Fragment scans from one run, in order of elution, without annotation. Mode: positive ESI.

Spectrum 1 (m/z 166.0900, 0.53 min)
strong (>30%): 103.0566 120.0844 121.0857
medium (5-30%): 104.0594 107.0506
weak (<5%): 91.0560 93.0717 102.0484 119.0745 131.0505

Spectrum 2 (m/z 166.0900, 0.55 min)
strong (>30%): 103.0564 120.0841
medium (5-30%): 104.0593 121.0861
weak (<5%): 91.0562 93.0714 107.0507 118.0664 131.0505

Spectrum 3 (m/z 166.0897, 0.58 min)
strong (>30%): 103.0564 120.0838
medium (5-30%): 104.0590 121.0857
weak (<5%): 91.0556 93.0711 107.0507 118.0662 131.0504

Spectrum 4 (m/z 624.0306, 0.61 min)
strong (>30%): 622.0287
medium (5-30%): 477.9880 540.0044
weak (<5%): 331.9528 393.9706 413.9748 455.9867 475.9911 558.0148 624.0305

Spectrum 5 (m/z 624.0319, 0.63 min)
strong (>30%): 622.0287
medium (5-30%): 477.9883 540.0055
weak (<5%): 393.9703 413.9752 415.9714 455.9865 475.9941 558.0155 624.0307

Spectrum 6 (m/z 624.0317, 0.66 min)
strong (>30%): 622.0287
medium (5-30%): 477.9877 540.0043 558.0150
weak (<5%): 331.9536 393.9702 413.9759 455.9862 475.9914 624.0308

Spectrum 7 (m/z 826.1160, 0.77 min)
strong (>30%): 188.0715 203.0540 622.0261
medium (5-30%): 189.0746 205.0976 475.9886 644.0161

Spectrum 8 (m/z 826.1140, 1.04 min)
strong (>30%): 188.0714 622.0282
medium (5-30%): 146.0620 189.0752 203.0521 205.0989 206.0987 540.0089 623.0311
weak (<5%): 144.0813

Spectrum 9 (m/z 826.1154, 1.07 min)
strong (>30%): 188.0709 622.0273
medium (5-30%): 146.0609 189.0727 203.0527 205.0971 540.0048 623.0287
weak (<5%): 477.9867 558.0159

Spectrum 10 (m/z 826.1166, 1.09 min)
strong (>30%): 188.0717 622.0283
medium (5-30%): 146.0624 189.0748 203.0533 205.0975 540.0070 558.0122 623.0278
weak (<5%): 170.0596

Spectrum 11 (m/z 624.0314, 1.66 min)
strong (>30%): 622.0285
medium (5-30%): 477.9882 540.0045
weak (<5%): 331.9534 393.9703 415.9711 455.9856 475.9914 558.0146

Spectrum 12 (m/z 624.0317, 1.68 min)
strong (>30%): 622.0286
medium (5-30%): 477.9879 540.0046
weak (<5%): 331.9541 393.9685 413.9759 455.9856 475.9927 558.0145

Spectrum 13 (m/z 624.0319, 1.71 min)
strong (>30%): 622.0288
medium (5-30%): 477.9881 540.0048
weak (<5%): 331.9532 393.9702 413.9770 415.9718 455.9861 475.9909 558.0159

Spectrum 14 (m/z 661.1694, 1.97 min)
strong (>30%): 145.0620 264.0316
medium (5-30%): 179.0167 194.0268 195.0110 199.0739 211.0711 236.0389 365.0721 585.1439

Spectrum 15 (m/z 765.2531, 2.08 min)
strong (>30%): 411.1611
medium (5-30%): 163.0404 203.0538 231.1011 409.1850 412.1637
weak (<5%): 145.0510 209.1199 409.1100 413.1685

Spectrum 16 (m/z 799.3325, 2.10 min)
strong (>30%): 411.1621
medium (5-30%): 163.0405 203.0529 231.1003 307.0889 412.1641 413.1645 427.1273

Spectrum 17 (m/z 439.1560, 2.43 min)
strong (>30%): 439.1549
medium (5-30%): 280.1466 437.2356

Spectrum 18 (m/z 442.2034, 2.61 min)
strong (>30%): 442.2023
medium (5-30%): 280.1505 281.1522 345.1522
weak (<5%): 129.1036 149.0773 177.0601 327.1423

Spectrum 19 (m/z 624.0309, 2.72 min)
strong (>30%): 622.0291
medium (5-30%): 477.9872 540.0043
weak (<5%): 331.9517 393.9696 413.9762 455.9854 475.9922 558.0155 624.0302

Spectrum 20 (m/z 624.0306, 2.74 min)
strong (>30%): 622.0287
medium (5-30%): 477.9892 540.0048 558.0158
weak (<5%): 351.9589 393.9698 413.9775 455.9863 475.9919 624.0298

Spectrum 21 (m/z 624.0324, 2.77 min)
strong (>30%): 622.0286
medium (5-30%): 477.9881 540.0047
weak (<5%): 393.9705 415.9730 455.9847 475.9916 558.0139 624.0298

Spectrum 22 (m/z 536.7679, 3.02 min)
strong (>30%): 457.2039 527.7629 528.2620
medium (5-30%): 145.0500 161.1344 414.3360 457.7077 458.2058 528.7646 536.7684

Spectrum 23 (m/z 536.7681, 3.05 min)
strong (>30%): 457.2049 457.7071 527.7617 528.2635
medium (5-30%): 145.0502 161.1343 255.2111 414.3361 458.2065 528.7646

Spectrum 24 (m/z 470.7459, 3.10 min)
strong (>30%): 461.7410 470.7467
medium (5-30%): 162.1290 391.1885 432.3432 452.7337 462.2439 462.7447
weak (<5%): 391.6873 414.3337

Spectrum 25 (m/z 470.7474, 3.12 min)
strong (>30%): 461.7416 470.7473
medium (5-30%): 162.1288 432.3466 452.7346 462.2435 462.7436
weak (<5%): 140.1085 391.1844 453.2370

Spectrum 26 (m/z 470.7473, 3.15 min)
strong (>30%): 461.7411 470.7469
medium (5-30%): 162.1283 391.1858 432.3430 452.7336 453.2361 462.2428 462.7423
weak (<5%): 140.1076

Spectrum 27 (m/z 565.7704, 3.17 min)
strong (>30%): 457.2049 526.7539 535.7598 536.2603
medium (5-30%): 457.7048 512.2405 527.2548 527.7562 536.7618 565.7706

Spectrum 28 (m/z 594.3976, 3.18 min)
strong (>30%): 576.3879 594.3969
medium (5-30%): 140.1076 162.1278 255.2090 558.3768 577.3879
weak (<5%): 256.2131 324.6715 592.3756

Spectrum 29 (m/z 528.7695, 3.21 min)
strong (>30%): 528.7698
medium (5-30%): 163.0610 416.3506 447.7458 457.2055 519.7603 520.2695
weak (<5%): 161.1336 457.7057 458.2079

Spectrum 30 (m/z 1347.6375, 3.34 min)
strong (>30%): 415.3188 417.3354
medium (5-30%): 163.0625 169.1328 273.2211 295.1031 399.3271 401.3418 416.3217 577.3712

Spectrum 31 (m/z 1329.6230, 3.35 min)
strong (>30%): 415.3188 416.3230 417.3340
medium (5-30%): 145.0503 163.0612 181.1230 215.1789 397.3081 418.3401 579.3863

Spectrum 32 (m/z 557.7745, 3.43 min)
strong (>30%): 457.2059 527.7644 528.2654
medium (5-30%): 149.0971 457.7074 458.2080 518.7571 519.2533 528.7661 557.7737

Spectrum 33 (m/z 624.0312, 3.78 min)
strong (>30%): 622.0287
medium (5-30%): 477.9876 540.0043
weak (<5%): 393.9704 415.9721 455.9859 475.9923 558.0134 624.0328

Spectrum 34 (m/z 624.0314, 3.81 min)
strong (>30%): 622.0283
medium (5-30%): 477.9880 540.0056
weak (<5%): 393.9692 455.9866 475.9929 558.0143 624.0341

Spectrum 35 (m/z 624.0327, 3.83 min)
strong (>30%): 622.0292
medium (5-30%): 477.9882 540.0045
weak (<5%): 331.9530 393.9694 413.9769 415.9720 455.9865 475.9920 558.0153

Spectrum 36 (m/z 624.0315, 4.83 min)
strong (>30%): 622.0287
medium (5-30%): 477.9882 540.0051
weak (<5%): 331.9553 393.9691 415.9715 455.9848 475.9928 558.0146 624.0320

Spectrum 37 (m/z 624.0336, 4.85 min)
strong (>30%): 622.0284
medium (5-30%): 477.9889 540.0053
weak (<5%): 331.9532 393.9695 413.9757 455.9864 475.9927 558.0162 624.0322

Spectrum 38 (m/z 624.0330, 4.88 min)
strong (>30%): 622.0288
medium (5-30%): 540.0058 558.0149
weak (<5%): 331.9543 393.9699 455.9861 475.9922 477.9893 624.0335

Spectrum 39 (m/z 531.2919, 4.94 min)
strong (>30%): 367.2449 531.2916
medium (5-30%): 368.2480
weak (<5%): 457.2544

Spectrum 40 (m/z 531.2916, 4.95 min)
strong (>30%): 367.2456 531.2902
medium (5-30%): 368.2487
weak (<5%): 369.2500

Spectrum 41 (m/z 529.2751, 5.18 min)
strong (>30%): 365.2293 529.2758
medium (5-30%): 366.2309 367.2283

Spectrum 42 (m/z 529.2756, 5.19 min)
strong (>30%): 365.2292 529.2759
medium (5-30%): 366.2314
weak (<5%): 229.1443

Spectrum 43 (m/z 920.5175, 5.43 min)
strong (>30%): 319.9375 433.9384 565.9597 677.9730 789.9873
medium (5-30%): 229.9300 678.9703 790.9634

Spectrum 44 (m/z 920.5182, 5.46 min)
strong (>30%): 565.9583 566.9543 677.9732 789.9899

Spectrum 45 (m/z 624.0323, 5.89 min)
strong (>30%): 622.0290
medium (5-30%): 477.9882 540.0051
weak (<5%): 393.9704 413.9762 455.9872 475.9923 558.0150 624.0312

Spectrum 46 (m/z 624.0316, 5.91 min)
strong (>30%): 622.0290
medium (5-30%): 477.9880 540.0049
weak (<5%): 331.9537 393.9706 413.9763 455.9870 475.9937 558.0150 624.0303

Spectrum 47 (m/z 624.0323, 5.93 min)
strong (>30%): 622.0289
medium (5-30%): 540.0045
weak (<5%): 393.9699 413.9764 415.9702 455.9868 475.9921 477.9893 558.0151 624.0312

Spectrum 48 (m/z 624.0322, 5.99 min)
strong (>30%): 622.0292
medium (5-30%): 540.0045 558.0147
weak (<5%): 331.9539 393.9716 415.9722 455.9867 475.9922 477.9894 624.0322

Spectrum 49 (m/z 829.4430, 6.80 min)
strong (>30%): 184.0745
medium (5-30%): 124.9977 134.9827 185.0758 233.0184 427.2345 445.2569 457.2550 663.4854 827.5167

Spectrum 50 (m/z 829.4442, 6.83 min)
strong (>30%): 184.0731
medium (5-30%): 134.9829 233.0202 247.0341 249.0127 305.0383 445.2568 469.2544 470.2548 571.3550

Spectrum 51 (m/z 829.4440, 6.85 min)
strong (>30%): 134.9828 184.0742
medium (5-30%): 125.0021 233.0181 247.1329 445.2556 469.2524 539.3324 577.3471 595.3550

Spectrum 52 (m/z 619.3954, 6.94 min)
strong (>30%): 393.9713 477.9887 540.0059 558.0141
medium (5-30%): 331.9522 413.9767 415.9720 455.9893 475.9920 507.4023

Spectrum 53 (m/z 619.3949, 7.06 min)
strong (>30%): 477.9868 507.4058 540.0045
medium (5-30%): 331.9565 351.9589 393.9688 413.9760 455.9874 475.9929 558.0160

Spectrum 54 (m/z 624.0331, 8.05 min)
strong (>30%): 622.0293
medium (5-30%): 477.9890 540.0051 558.0144
weak (<5%): 393.9703 413.9763 455.9865 475.9925 624.0302

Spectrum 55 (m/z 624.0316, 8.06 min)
strong (>30%): 622.0287
medium (5-30%): 477.9883 540.0041 558.0157
weak (<5%): 393.9715 415.9712 455.9865 475.9915 624.0323

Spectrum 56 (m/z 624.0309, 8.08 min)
strong (>30%): 622.0287
medium (5-30%): 477.9872 540.0054 558.0153
weak (<5%): 351.9618 393.9696 413.9775 455.9873 475.9923 624.0313

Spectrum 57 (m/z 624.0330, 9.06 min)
strong (>30%): 622.0289
medium (5-30%): 477.9883 540.0047 558.0154
weak (<5%): 331.9532 393.9704 415.9719 455.9858 475.9942 541.0073

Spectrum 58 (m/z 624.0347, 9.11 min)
strong (>30%): 622.0287
medium (5-30%): 477.9879 540.0059
weak (<5%): 393.9700 413.9760 415.9721 455.9854 475.9951 558.0164 624.0307

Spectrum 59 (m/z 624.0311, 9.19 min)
strong (>30%): 622.0285
medium (5-30%): 477.9884 540.0038
weak (<5%): 331.9549 393.9703 413.9749 455.9889 475.9917 558.0154 624.0303

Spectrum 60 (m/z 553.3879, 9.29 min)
strong (>30%): 313.1812 553.3876
medium (5-30%): 263.2014 314.1856 315.1790
weak (<5%): 312.1741

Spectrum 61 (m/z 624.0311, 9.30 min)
strong (>30%): 622.0276
medium (5-30%): 393.9702 477.9891 540.0058 558.0164
weak (<5%): 331.9543 413.9763 455.9875 475.9928 541.0073

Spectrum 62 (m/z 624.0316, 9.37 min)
strong (>30%): 622.0290
medium (5-30%): 455.9841 477.9888 540.0046 558.0143
weak (<5%): 393.9691 475.9944 624.0328

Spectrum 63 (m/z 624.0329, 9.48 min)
strong (>30%): 622.0299
medium (5-30%): 475.9911 540.0058 558.0168
weak (<5%): 331.9554 393.9715 413.9780 415.9741 455.9884 477.9898

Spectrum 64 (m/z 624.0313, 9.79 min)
strong (>30%): 622.0278
medium (5-30%): 393.9711 477.9906 540.0061 558.0150
weak (<5%): 415.9743 455.9864 475.9919 559.0227 624.0314

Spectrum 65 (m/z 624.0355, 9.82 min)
strong (>30%): 622.0300
medium (5-30%): 393.9697 415.9743 455.9865 477.9937 540.0028
weak (<5%): 331.9546 413.9756 558.0170 624.0379

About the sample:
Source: Solanum lycopersicum
Instrument: maXis
Preparation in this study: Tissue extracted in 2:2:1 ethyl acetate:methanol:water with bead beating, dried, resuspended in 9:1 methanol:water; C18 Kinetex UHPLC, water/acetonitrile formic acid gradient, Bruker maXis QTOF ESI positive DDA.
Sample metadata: method: maXis QTOF, C18, positive mode
Data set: 3D Nightshade MaXis
Accession: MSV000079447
